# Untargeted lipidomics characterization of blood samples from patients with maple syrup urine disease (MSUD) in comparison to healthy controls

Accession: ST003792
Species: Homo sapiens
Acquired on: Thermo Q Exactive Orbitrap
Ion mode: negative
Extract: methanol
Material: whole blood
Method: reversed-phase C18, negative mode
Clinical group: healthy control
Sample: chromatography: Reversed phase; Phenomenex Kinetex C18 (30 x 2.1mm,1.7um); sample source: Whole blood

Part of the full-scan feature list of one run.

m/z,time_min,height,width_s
339.2543,1.36,1.3e5,4
319.2282,1.36,4.3e4,4
425.2550,1.36,4.2e4,7
157.0347,1.36,2.1e4,94
409.2236,1.36,1.9e4,9
429.1920,1.36,1.2e4,10
180.0658,1.36,6.7e3,5
258.9008,1.36,6.6e3,5
136.0755,1.36,6.4e3,4
489.2136,1.37,2.8e4,8
564.2953,1.37,1.3e4,3
270.2522,1.37,1.2e4,42
178.9719,1.37,9.2e3,10
468.2719,1.37,6.7e3,5
138.0660,1.37,6.5e3,8
498.9308,1.38,1.9e4,3
556.2684,1.38,9.6e3,21
466.2573,1.38,6.4e3,2
490.2580,1.38,7.7e4,9
810.5295,1.38,9.6e3,5
195.1021,1.38,8.5e3,10
365.2335,1.38,8.4e3,3
165.0548,1.38,6.4e3,4
255.1604,1.38,6.0e3,5
459.2031,1.39,8.2e4,4
534.9847,1.39,3.4e4,3
272.2314,1.39,2.7e4,13
506.9895,1.39,2.4e4,3
442.9937,1.39,1.3e4,2
351.2545,1.39,1.2e4,17
482.2547,1.39,1.2e4,25
221.1214,1.39,1.2e4,45
245.1396,1.39,9.3e3,22
341.1093,1.39,7.2e3,4
438.1986,1.39,6.5e3,2
287.9944,1.39,5.7e3,4
297.1249,1.39,2.8e4,4
316.9792,1.39,1.2e4,50
392.9771,1.39,1.2e4,3
271.9408,1.39,1.2e4,21
